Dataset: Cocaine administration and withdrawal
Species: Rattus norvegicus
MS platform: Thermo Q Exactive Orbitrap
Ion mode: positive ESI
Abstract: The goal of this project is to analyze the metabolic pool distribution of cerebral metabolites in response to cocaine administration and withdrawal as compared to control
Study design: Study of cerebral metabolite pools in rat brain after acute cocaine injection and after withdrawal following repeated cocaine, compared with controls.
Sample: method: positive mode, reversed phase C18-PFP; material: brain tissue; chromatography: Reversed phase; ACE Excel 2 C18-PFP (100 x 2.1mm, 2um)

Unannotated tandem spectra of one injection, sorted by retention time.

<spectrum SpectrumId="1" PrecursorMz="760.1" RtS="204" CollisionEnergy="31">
<ions>
<peak peak_mz="387.2" intensity="0.64"/>
<peak peak_mz="583.3" intensity="0.79"/>
<peak peak_mz="584.4" intensity="0.28"/>
<peak peak_mz="593.9" intensity="0.84"/>
<peak peak_mz="594.6" intensity="0.45"/>
<peak peak_mz="648.9" intensity="0.24"/>
<peak peak_mz="658.1" intensity="0.49"/>
<peak peak_mz="701.6" intensity="1.00"/>
<peak peak_mz="702.5" intensity="0.20"/>
<peak peak_mz="742.3" intensity="0.28"/>
</ions>
</spectrum>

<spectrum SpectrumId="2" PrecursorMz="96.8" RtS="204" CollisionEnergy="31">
<ions>
<peak peak_mz="55.2" intensity="0.67"/>
<peak peak_mz="57.1" intensity="0.04"/>
<peak peak_mz="67.2" intensity="0.03"/>
<peak peak_mz="69.1" intensity="0.78"/>
<peak peak_mz="79.1" intensity="1.00"/>
<peak peak_mz="97.2" intensity="0.05"/>
</ions>
</spectrum>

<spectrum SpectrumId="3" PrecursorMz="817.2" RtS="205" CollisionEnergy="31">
<ions>
<peak peak_mz="319.2" intensity="0.47"/>
<peak peak_mz="387.2" intensity="0.45"/>
<peak peak_mz="447.1" intensity="0.23"/>
<peak peak_mz="583.3" intensity="0.74"/>
<peak peak_mz="584.4" intensity="0.20"/>
<peak peak_mz="594.1" intensity="0.22"/>
<peak peak_mz="758.6" intensity="1.00"/>
<peak peak_mz="759.7" intensity="0.37"/>
<peak peak_mz="799.3" intensity="0.39"/>
<peak peak_mz="800.2" intensity="0.32"/>
</ions>
</spectrum>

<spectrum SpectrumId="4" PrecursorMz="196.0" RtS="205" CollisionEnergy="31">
<ions>
<peak peak_mz="163.9" intensity="1.00"/>
<peak peak_mz="178.0" intensity="0.04"/>
</ions>
</spectrum>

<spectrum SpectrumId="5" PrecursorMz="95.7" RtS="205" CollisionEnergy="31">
<ions>
<peak peak_mz="67.1" intensity="1.00"/>
<peak peak_mz="68.1" intensity="0.16"/>
<peak peak_mz="95.4" intensity="0.08"/>
</ions>
</spectrum>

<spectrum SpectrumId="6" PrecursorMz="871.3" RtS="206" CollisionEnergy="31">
<ions>
<peak peak_mz="518.0" intensity="1.00"/>
<peak peak_mz="645.0" intensity="0.35"/>
<peak peak_mz="708.6" intensity="0.30"/>
<peak peak_mz="754.0" intensity="0.21"/>
<peak peak_mz="783.8" intensity="0.24"/>
<peak peak_mz="820.4" intensity="0.69"/>
<peak peak_mz="824.7" intensity="0.77"/>
<peak peak_mz="838.6" intensity="0.23"/>
<peak peak_mz="846.5" intensity="0.41"/>
<peak peak_mz="850.7" intensity="0.45"/>
</ions>
</spectrum>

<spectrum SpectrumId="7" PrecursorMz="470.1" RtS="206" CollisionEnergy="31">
<ions>
<peak peak_mz="340.1" intensity="0.12"/>
<peak peak_mz="396.1" intensity="1.00"/>
<peak peak_mz="397.2" intensity="0.27"/>
<peak peak_mz="423.2" intensity="0.18"/>
<peak peak_mz="424.5" intensity="0.11"/>
<peak peak_mz="425.4" intensity="0.08"/>
<peak peak_mz="442.1" intensity="0.09"/>
<peak peak_mz="451.2" intensity="0.22"/>
<peak peak_mz="452.2" intensity="0.38"/>
<peak peak_mz="453.3" intensity="0.10"/>
</ions>
</spectrum>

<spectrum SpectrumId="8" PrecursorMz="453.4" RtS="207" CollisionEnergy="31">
<ions>
<peak peak_mz="209.2" intensity="0.13"/>
<peak peak_mz="210.2" intensity="0.05"/>
<peak peak_mz="226.2" intensity="0.05"/>
<peak peak_mz="336.3" intensity="0.07"/>
<peak peak_mz="435.3" intensity="1.00"/>
<peak peak_mz="436.4" intensity="0.33"/>
</ions>
</spectrum>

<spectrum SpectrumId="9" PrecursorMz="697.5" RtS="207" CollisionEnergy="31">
<ions>
<peak peak_mz="518.1" intensity="0.10"/>
<peak peak_mz="595.5" intensity="0.13"/>
<peak peak_mz="636.4" intensity="0.06"/>
<peak peak_mz="640.0" intensity="0.06"/>
<peak peak_mz="645.1" intensity="0.12"/>
<peak peak_mz="657.4" intensity="0.06"/>
<peak peak_mz="660.1" intensity="1.00"/>
<peak peak_mz="665.3" intensity="0.19"/>
<peak peak_mz="666.0" intensity="0.17"/>
<peak peak_mz="677.2" intensity="0.06"/>
</ions>
</spectrum>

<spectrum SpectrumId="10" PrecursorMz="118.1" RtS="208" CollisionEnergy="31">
<ions>
<peak peak_mz="72.0" intensity="1.00"/>
</ions>
</spectrum>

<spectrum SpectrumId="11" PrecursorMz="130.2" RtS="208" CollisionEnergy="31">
<ions>
<peak peak_mz="57.1" intensity="0.39"/>
<peak peak_mz="71.1" intensity="1.00"/>
<peak peak_mz="84.1" intensity="0.13"/>
<peak peak_mz="102.2" intensity="0.07"/>
<peak peak_mz="111.1" intensity="0.05"/>
<peak peak_mz="112.2" intensity="0.10"/>
<peak peak_mz="113.1" intensity="0.09"/>
</ions>
</spectrum>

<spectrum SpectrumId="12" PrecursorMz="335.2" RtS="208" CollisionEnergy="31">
<ions>
<peak peak_mz="318.1" intensity="0.69"/>
<peak peak_mz="326.6" intensity="1.00"/>
</ions>
</spectrum>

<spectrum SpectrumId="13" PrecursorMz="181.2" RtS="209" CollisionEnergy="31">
<ions>
<peak peak_mz="133.1" intensity="0.50"/>
<peak peak_mz="134.1" intensity="1.00"/>
<peak peak_mz="135.1" intensity="0.35"/>
<peak peak_mz="136.1" intensity="0.05"/>
<peak peak_mz="162.0" intensity="0.03"/>
</ions>
</spectrum>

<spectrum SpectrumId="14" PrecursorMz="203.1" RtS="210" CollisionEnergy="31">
<ions>
<peak peak_mz="156.1" intensity="0.15"/>
<peak peak_mz="159.0" intensity="1.00"/>
<peak peak_mz="160.2" intensity="0.09"/>
<peak peak_mz="168.2" intensity="0.04"/>
<peak peak_mz="176.1" intensity="0.04"/>
<peak peak_mz="184.7" intensity="0.05"/>
<peak peak_mz="185.4" intensity="0.08"/>
</ions>
</spectrum>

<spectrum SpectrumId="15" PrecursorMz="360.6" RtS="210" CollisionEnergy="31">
<ions>
<peak peak_mz="311.2" intensity="0.38"/>
<peak peak_mz="312.2" intensity="0.94"/>
<peak peak_mz="313.2" intensity="1.00"/>
<peak peak_mz="314.2" intensity="0.41"/>
<peak peak_mz="315.3" intensity="0.21"/>
<peak peak_mz="316.3" intensity="0.18"/>
<peak peak_mz="317.2" intensity="0.31"/>
<peak peak_mz="341.2" intensity="0.73"/>
<peak peak_mz="342.2" intensity="0.71"/>
<peak peak_mz="343.2" intensity="0.27"/>
</ions>
</spectrum>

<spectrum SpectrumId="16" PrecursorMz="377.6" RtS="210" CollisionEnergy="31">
<ions>
<peak peak_mz="134.2" intensity="0.44"/>
<peak peak_mz="243.0" intensity="0.38"/>
<peak peak_mz="268.3" intensity="0.43"/>
<peak peak_mz="331.2" intensity="0.46"/>
<peak peak_mz="332.3" intensity="0.39"/>
<peak peak_mz="333.2" intensity="1.00"/>
<peak peak_mz="334.2" intensity="0.62"/>
<peak peak_mz="346.2" intensity="0.40"/>
<peak peak_mz="360.3" intensity="0.78"/>
<peak peak_mz="377.2" intensity="0.46"/>
</ions>
</spectrum>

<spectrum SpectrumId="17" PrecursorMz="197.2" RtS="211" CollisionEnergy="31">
<ions>
<peak peak_mz="124.1" intensity="1.00"/>
<peak peak_mz="163.0" intensity="0.08"/>
<peak peak_mz="164.1" intensity="0.11"/>
<peak peak_mz="165.2" intensity="0.05"/>
<peak peak_mz="166.2" intensity="0.04"/>
<peak peak_mz="168.1" intensity="0.08"/>
<peak peak_mz="169.3" intensity="0.04"/>
<peak peak_mz="178.1" intensity="0.24"/>
<peak peak_mz="179.1" intensity="0.12"/>
<peak peak_mz="180.1" intensity="0.18"/>
</ions>
</spectrum>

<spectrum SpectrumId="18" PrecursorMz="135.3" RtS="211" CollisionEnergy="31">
<ions>
<peak peak_mz="89.1" intensity="1.00"/>
<peak peak_mz="107.1" intensity="0.05"/>
<peak peak_mz="135.1" intensity="0.11"/>
</ions>
</spectrum>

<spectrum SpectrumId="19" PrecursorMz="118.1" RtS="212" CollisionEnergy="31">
<ions>
<peak peak_mz="72.1" intensity="1.00"/>
</ions>
</spectrum>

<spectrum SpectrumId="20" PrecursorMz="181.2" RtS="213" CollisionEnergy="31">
<ions>
<peak peak_mz="132.3" intensity="0.03"/>
<peak peak_mz="133.2" intensity="0.60"/>
<peak peak_mz="134.2" intensity="1.00"/>
<peak peak_mz="135.1" intensity="0.22"/>
<peak peak_mz="149.0" intensity="0.10"/>
<peak peak_mz="162.0" intensity="0.03"/>
</ions>
</spectrum>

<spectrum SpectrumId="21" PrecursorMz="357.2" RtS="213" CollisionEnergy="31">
<ions>
<peak peak_mz="340.1" intensity="1.00"/>
<peak peak_mz="348.6" intensity="0.87"/>
</ions>
</spectrum>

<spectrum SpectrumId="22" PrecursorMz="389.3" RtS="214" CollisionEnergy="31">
<ions>
<peak peak_mz="312.2" intensity="0.11"/>
<peak peak_mz="313.2" intensity="1.00"/>
<peak peak_mz="314.2" intensity="0.20"/>
<peak peak_mz="324.2" intensity="0.05"/>
<peak peak_mz="325.2" intensity="0.47"/>
<peak peak_mz="326.3" intensity="0.13"/>
<peak peak_mz="343.2" intensity="0.16"/>
<peak peak_mz="370.4" intensity="0.14"/>
<peak peak_mz="371.2" intensity="0.79"/>
<peak peak_mz="372.2" intensity="0.22"/>
</ions>
</spectrum>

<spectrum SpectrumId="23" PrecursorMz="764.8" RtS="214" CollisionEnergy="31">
<ions>
<peak peak_mz="452.3" intensity="0.21"/>
<peak peak_mz="608.4" intensity="1.00"/>
<peak peak_mz="609.3" intensity="0.31"/>
<peak peak_mz="645.0" intensity="0.32"/>
<peak peak_mz="685.2" intensity="0.55"/>
<peak peak_mz="701.5" intensity="0.21"/>
<peak peak_mz="707.6" intensity="0.21"/>
<peak peak_mz="708.7" intensity="0.70"/>
<peak peak_mz="718.2" intensity="0.34"/>
<peak peak_mz="750.1" intensity="0.21"/>
</ions>
</spectrum>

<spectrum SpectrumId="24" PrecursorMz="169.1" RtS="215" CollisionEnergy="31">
<ions>
<peak peak_mz="123.2" intensity="0.04"/>
<peak peak_mz="137.0" intensity="0.11"/>
<peak peak_mz="141.1" intensity="0.12"/>
<peak peak_mz="150.1" intensity="0.95"/>
<peak peak_mz="151.1" intensity="1.00"/>
</ions>
</spectrum>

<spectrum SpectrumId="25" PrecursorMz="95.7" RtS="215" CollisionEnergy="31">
<ions>
<peak peak_mz="63.0" intensity="0.17"/>
<peak peak_mz="67.0" intensity="1.00"/>
<peak peak_mz="68.1" intensity="0.30"/>
<peak peak_mz="81.3" intensity="0.08"/>
</ions>
</spectrum>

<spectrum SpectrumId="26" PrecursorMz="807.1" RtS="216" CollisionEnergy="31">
<ions>
<peak peak_mz="389.9" intensity="0.31"/>
<peak peak_mz="537.6" intensity="0.15"/>
<peak peak_mz="645.0" intensity="0.15"/>
<peak peak_mz="685.1" intensity="0.33"/>
<peak peak_mz="708.8" intensity="0.41"/>
<peak peak_mz="778.4" intensity="1.00"/>
<peak peak_mz="779.5" intensity="0.36"/>
<peak peak_mz="783.4" intensity="0.34"/>
<peak peak_mz="784.4" intensity="0.29"/>
<peak peak_mz="791.9" intensity="0.29"/>
</ions>
</spectrum>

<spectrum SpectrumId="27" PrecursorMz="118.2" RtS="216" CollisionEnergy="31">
<ions>
<peak peak_mz="72.1" intensity="1.00"/>
</ions>
</spectrum>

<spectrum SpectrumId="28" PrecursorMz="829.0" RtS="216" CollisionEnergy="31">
<ions>
<peak peak_mz="647.6" intensity="0.07"/>
<peak peak_mz="708.1" intensity="0.30"/>
<peak peak_mz="712.4" intensity="0.11"/>
<peak peak_mz="752.7" intensity="0.07"/>
<peak peak_mz="753.3" intensity="0.34"/>
<peak peak_mz="781.2" intensity="0.42"/>
<peak peak_mz="782.0" intensity="0.24"/>
<peak peak_mz="803.3" intensity="1.00"/>
<peak peak_mz="812.3" intensity="0.25"/>
<peak peak_mz="812.9" intensity="0.10"/>
</ions>
</spectrum>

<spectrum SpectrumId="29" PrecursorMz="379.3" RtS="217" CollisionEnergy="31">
<ions>
<peak peak_mz="362.2" intensity="0.70"/>
<peak peak_mz="370.7" intensity="1.00"/>
</ions>
</spectrum>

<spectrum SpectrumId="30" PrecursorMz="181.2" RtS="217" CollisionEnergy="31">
<ions>
<peak peak_mz="132.3" intensity="0.03"/>
<peak peak_mz="133.2" intensity="0.60"/>
<peak peak_mz="134.1" intensity="1.00"/>
<peak peak_mz="135.1" intensity="0.24"/>
<peak peak_mz="149.0" intensity="0.27"/>
<peak peak_mz="162.1" intensity="0.03"/>
<peak peak_mz="163.1" intensity="0.05"/>
</ions>
</spectrum>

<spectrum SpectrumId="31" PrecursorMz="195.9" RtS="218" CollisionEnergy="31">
<ions>
<peak peak_mz="163.9" intensity="1.00"/>
<peak peak_mz="177.1" intensity="0.06"/>
<peak peak_mz="178.1" intensity="0.07"/>
</ions>
</spectrum>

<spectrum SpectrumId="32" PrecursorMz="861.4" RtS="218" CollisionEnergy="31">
<ions>
<peak peak_mz="748.4" intensity="0.22"/>
<peak peak_mz="752.9" intensity="0.10"/>
<peak peak_mz="789.2" intensity="0.10"/>
<peak peak_mz="793.7" intensity="0.31"/>
<peak peak_mz="821.9" intensity="0.56"/>
<peak peak_mz="839.2" intensity="0.18"/>
<peak peak_mz="840.8" intensity="0.12"/>
<peak peak_mz="843.2" intensity="0.17"/>
<peak peak_mz="843.8" intensity="1.00"/>
<peak peak_mz="846.8" intensity="0.25"/>
</ions>
</spectrum>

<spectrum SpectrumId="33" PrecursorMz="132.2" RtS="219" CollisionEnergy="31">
<ions>
<peak peak_mz="86.1" intensity="1.00"/>
</ions>
</spectrum>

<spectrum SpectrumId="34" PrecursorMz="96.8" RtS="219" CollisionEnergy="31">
<ions>
<peak peak_mz="55.1" intensity="0.64"/>
<peak peak_mz="67.2" intensity="0.09"/>
<peak peak_mz="68.4" intensity="0.12"/>
<peak peak_mz="69.1" intensity="0.71"/>
<peak peak_mz="79.1" intensity="1.00"/>
<peak peak_mz="89.0" intensity="0.06"/>
</ions>
</spectrum>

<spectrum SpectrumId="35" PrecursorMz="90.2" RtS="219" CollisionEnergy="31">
<ions>
<peak peak_mz="57.1" intensity="0.04"/>
<peak peak_mz="59.1" intensity="0.06"/>
<peak peak_mz="60.8" intensity="0.12"/>
<peak peak_mz="61.4" intensity="0.19"/>
<peak peak_mz="62.1" intensity="0.33"/>
<peak peak_mz="72.0" intensity="1.00"/>
<peak peak_mz="73.1" intensity="0.05"/>
</ions>
</spectrum>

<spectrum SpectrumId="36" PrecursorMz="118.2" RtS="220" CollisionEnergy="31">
<ions>
<peak peak_mz="72.1" intensity="1.00"/>
</ions>
</spectrum>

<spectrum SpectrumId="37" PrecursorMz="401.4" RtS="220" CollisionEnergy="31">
<ions>
<peak peak_mz="384.2" intensity="0.74"/>
<peak peak_mz="392.7" intensity="1.00"/>
</ions>
</spectrum>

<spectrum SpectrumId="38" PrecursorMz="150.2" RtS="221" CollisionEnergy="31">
<ions>
<peak peak_mz="107.2" intensity="0.57"/>
<peak peak_mz="108.2" intensity="0.04"/>
<peak peak_mz="121.1" intensity="0.17"/>
<peak peak_mz="122.1" intensity="0.24"/>
<peak peak_mz="123.1" intensity="0.88"/>
<peak peak_mz="130.1" intensity="0.11"/>
<peak peak_mz="131.1" intensity="0.76"/>
<peak peak_mz="132.1" intensity="1.00"/>
<peak peak_mz="133.1" intensity="0.27"/>
<peak peak_mz="150.2" intensity="0.21"/>
</ions>
</spectrum>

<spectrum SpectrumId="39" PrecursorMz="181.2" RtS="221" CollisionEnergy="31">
<ions>
<peak peak_mz="133.2" intensity="0.62"/>
<peak peak_mz="134.1" intensity="1.00"/>
<peak peak_mz="135.1" intensity="0.21"/>
<peak peak_mz="149.0" intensity="0.26"/>
<peak peak_mz="162.0" intensity="0.04"/>
<peak peak_mz="163.1" intensity="0.05"/>
</ions>
</spectrum>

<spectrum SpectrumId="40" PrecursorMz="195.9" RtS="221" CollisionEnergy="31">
<ions>
<peak peak_mz="163.9" intensity="1.00"/>
<peak peak_mz="177.1" intensity="0.06"/>
<peak peak_mz="178.0" intensity="0.10"/>
</ions>
</spectrum>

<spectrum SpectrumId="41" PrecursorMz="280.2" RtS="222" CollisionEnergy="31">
<ions>
<peak peak_mz="207.2" intensity="0.06"/>
<peak peak_mz="219.2" intensity="0.05"/>
<peak peak_mz="234.2" intensity="1.00"/>
<peak peak_mz="235.2" intensity="0.16"/>
<peak peak_mz="236.2" intensity="0.06"/>
</ions>
</spectrum>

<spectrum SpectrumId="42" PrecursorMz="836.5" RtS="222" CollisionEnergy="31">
<ions>
<peak peak_mz="790.1" intensity="1.00"/>
<peak peak_mz="811.9" intensity="0.04"/>
</ions>
</spectrum>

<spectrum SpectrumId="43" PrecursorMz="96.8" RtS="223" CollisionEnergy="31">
<ions>
<peak peak_mz="55.1" intensity="0.79"/>
<peak peak_mz="67.1" intensity="0.12"/>
<peak peak_mz="68.1" intensity="0.04"/>
<peak peak_mz="69.1" intensity="1.00"/>
<peak peak_mz="79.1" intensity="0.90"/>
<peak peak_mz="97.2" intensity="0.09"/>
</ions>
</spectrum>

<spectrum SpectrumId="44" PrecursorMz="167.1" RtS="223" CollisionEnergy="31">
<ions>
<peak peak_mz="107.2" intensity="0.05"/>
<peak peak_mz="120.1" intensity="0.38"/>
<peak peak_mz="121.1" intensity="0.13"/>
<peak peak_mz="123.1" intensity="0.07"/>
<peak peak_mz="134.9" intensity="1.00"/>
<peak peak_mz="138.1" intensity="0.09"/>
<peak peak_mz="139.1" intensity="0.08"/>
<peak peak_mz="148.1" intensity="0.04"/>
<peak peak_mz="149.1" intensity="0.40"/>
<peak peak_mz="150.1" intensity="0.42"/>
</ions>
</spectrum>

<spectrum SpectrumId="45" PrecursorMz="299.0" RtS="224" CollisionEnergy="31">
<ions>
<peak peak_mz="150.1" intensity="1.00"/>
</ions>
</spectrum>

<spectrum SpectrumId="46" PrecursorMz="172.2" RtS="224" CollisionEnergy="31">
<ions>
<peak peak_mz="88.1" intensity="0.19"/>
<peak peak_mz="89.2" intensity="0.58"/>
<peak peak_mz="125.2" intensity="0.16"/>
<peak peak_mz="129.4" intensity="0.14"/>
<peak peak_mz="130.2" intensity="0.47"/>
<peak peak_mz="139.1" intensity="0.16"/>
<peak peak_mz="143.2" intensity="0.17"/>
<peak peak_mz="153.1" intensity="1.00"/>
<peak peak_mz="154.1" intensity="0.43"/>
<peak peak_mz="155.1" intensity="0.31"/>
</ions>
</spectrum>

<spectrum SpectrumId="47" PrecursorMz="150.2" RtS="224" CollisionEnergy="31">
<ions>
<peak peak_mz="122.1" intensity="0.14"/>
<peak peak_mz="123.2" intensity="0.04"/>
<peak peak_mz="130.1" intensity="0.18"/>
<peak peak_mz="131.1" intensity="1.00"/>
<peak peak_mz="132.1" intensity="0.97"/>
<peak peak_mz="133.2" intensity="0.17"/>
<peak peak_mz="150.1" intensity="0.26"/>
</ions>
</spectrum>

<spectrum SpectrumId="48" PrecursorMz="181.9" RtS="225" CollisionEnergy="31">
<ions>
<peak peak_mz="133.1" intensity="0.45"/>
<peak peak_mz="134.1" intensity="1.00"/>
<peak peak_mz="135.1" intensity="0.37"/>
<peak peak_mz="136.2" intensity="0.04"/>
<peak peak_mz="149.0" intensity="0.03"/>
<peak peak_mz="150.1" intensity="0.03"/>
<peak peak_mz="163.1" intensity="0.03"/>
</ions>
</spectrum>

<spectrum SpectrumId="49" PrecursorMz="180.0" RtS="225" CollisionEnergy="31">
<ions>
<peak peak_mz="119.1" intensity="0.13"/>
<peak peak_mz="121.1" intensity="0.17"/>
<peak peak_mz="132.1" intensity="0.11"/>
<peak peak_mz="133.1" intensity="0.52"/>
<peak peak_mz="134.1" intensity="0.37"/>
<peak peak_mz="135.1" intensity="0.07"/>
<peak peak_mz="151.1" intensity="0.07"/>
<peak peak_mz="161.1" intensity="1.00"/>
<peak peak_mz="162.2" intensity="0.27"/>
<peak peak_mz="163.2" intensity="0.84"/>
</ions>
</spectrum>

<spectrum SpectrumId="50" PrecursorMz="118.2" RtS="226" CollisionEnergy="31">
<ions>
<peak peak_mz="72.1" intensity="1.00"/>
</ions>
</spectrum>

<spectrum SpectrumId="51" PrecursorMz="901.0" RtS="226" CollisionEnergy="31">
<ions>
<peak peak_mz="593.2" intensity="0.22"/>
<peak peak_mz="649.5" intensity="0.21"/>
<peak peak_mz="717.8" intensity="0.20"/>
<peak peak_mz="726.6" intensity="0.43"/>
<peak peak_mz="783.1" intensity="0.19"/>
<peak peak_mz="792.0" intensity="0.33"/>
<peak peak_mz="860.0" intensity="0.45"/>
<peak peak_mz="863.5" intensity="1.00"/>
<peak peak_mz="864.3" intensity="0.19"/>
<peak peak_mz="866.9" intensity="0.18"/>
</ions>
</spectrum>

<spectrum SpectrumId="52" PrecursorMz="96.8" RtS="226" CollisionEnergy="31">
<ions>
<peak peak_mz="55.1" intensity="0.43"/>
<peak peak_mz="67.2" intensity="0.09"/>
<peak peak_mz="68.0" intensity="0.07"/>
<peak peak_mz="69.1" intensity="0.75"/>
<peak peak_mz="79.2" intensity="1.00"/>
</ions>
</spectrum>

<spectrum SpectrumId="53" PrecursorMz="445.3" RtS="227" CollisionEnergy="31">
<ions>
<peak peak_mz="229.6" intensity="0.04"/>
<peak peak_mz="251.5" intensity="0.06"/>
<peak peak_mz="273.5" intensity="0.05"/>
<peak peak_mz="295.4" intensity="0.06"/>
<peak peak_mz="428.2" intensity="1.00"/>
<peak peak_mz="436.7" intensity="0.44"/>
</ions>
</spectrum>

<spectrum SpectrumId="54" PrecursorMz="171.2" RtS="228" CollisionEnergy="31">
<ions>
<peak peak_mz="72.1" intensity="0.11"/>
<peak peak_mz="89.1" intensity="1.00"/>
</ions>
</spectrum>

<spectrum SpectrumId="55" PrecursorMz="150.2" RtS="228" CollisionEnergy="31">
<ions>
<peak peak_mz="104.2" intensity="0.05"/>
<peak peak_mz="107.0" intensity="0.09"/>
<peak peak_mz="121.1" intensity="0.22"/>
<peak peak_mz="122.1" intensity="0.26"/>
<peak peak_mz="123.1" intensity="0.82"/>
<peak peak_mz="130.1" intensity="0.18"/>
<peak peak_mz="131.1" intensity="0.86"/>
<peak peak_mz="132.1" intensity="1.00"/>
<peak peak_mz="133.2" intensity="0.28"/>
<peak peak_mz="150.2" intensity="0.15"/>
</ions>
</spectrum>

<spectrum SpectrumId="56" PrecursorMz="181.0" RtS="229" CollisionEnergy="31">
<ions>
<peak peak_mz="132.3" intensity="0.04"/>
<peak peak_mz="133.1" intensity="0.57"/>
<peak peak_mz="134.1" intensity="1.00"/>
<peak peak_mz="135.1" intensity="0.19"/>
<peak peak_mz="148.9" intensity="0.21"/>
<peak peak_mz="162.0" intensity="0.04"/>
<peak peak_mz="163.1" intensity="0.05"/>
</ions>
</spectrum>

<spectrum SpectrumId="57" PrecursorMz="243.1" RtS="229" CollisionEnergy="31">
<ions>
<peak peak_mz="172.1" intensity="1.00"/>
<peak peak_mz="173.1" intensity="0.11"/>
<peak peak_mz="198.1" intensity="0.69"/>
<peak peak_mz="199.1" intensity="0.09"/>
<peak peak_mz="200.1" intensity="0.83"/>
<peak peak_mz="201.1" intensity="0.08"/>
<peak peak_mz="216.1" intensity="0.15"/>
<peak peak_mz="225.2" intensity="0.03"/>
<peak peak_mz="226.1" intensity="0.26"/>
<peak peak_mz="243.1" intensity="0.16"/>
</ions>
</spectrum>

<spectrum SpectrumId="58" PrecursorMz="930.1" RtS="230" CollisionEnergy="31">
<ions>
<peak peak_mz="374.2" intensity="0.78"/>
<peak peak_mz="473.1" intensity="1.00"/>
<peak peak_mz="542.1" intensity="0.23"/>
<peak peak_mz="560.2" intensity="0.87"/>
<peak peak_mz="812.2" intensity="0.24"/>
<peak peak_mz="855.5" intensity="0.23"/>
<peak peak_mz="864.4" intensity="0.95"/>
<peak peak_mz="869.1" intensity="0.47"/>
<peak peak_mz="911.6" intensity="0.36"/>
<peak peak_mz="912.3" intensity="0.30"/>
</ions>
</spectrum>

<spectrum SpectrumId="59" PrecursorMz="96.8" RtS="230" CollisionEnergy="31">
<ions>
<peak peak_mz="55.1" intensity="0.32"/>
<peak peak_mz="67.3" intensity="0.09"/>
<peak peak_mz="69.1" intensity="0.97"/>
<peak peak_mz="70.3" intensity="0.04"/>
<peak peak_mz="79.1" intensity="1.00"/>
<peak peak_mz="81.2" intensity="0.12"/>
<peak peak_mz="97.0" intensity="0.06"/>
</ions>
</spectrum>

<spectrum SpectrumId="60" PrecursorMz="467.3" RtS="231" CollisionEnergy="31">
<ions>
<peak peak_mz="221.1" intensity="0.03"/>
<peak peak_mz="229.7" intensity="0.06"/>
<peak peak_mz="251.6" intensity="0.08"/>
<peak peak_mz="273.6" intensity="0.11"/>
<peak peak_mz="295.5" intensity="0.08"/>
<peak peak_mz="317.5" intensity="0.05"/>
<peak peak_mz="414.8" intensity="0.05"/>
<peak peak_mz="436.9" intensity="0.06"/>
<peak peak_mz="450.3" intensity="1.00"/>
<peak peak_mz="458.7" intensity="0.34"/>
</ions>
</spectrum>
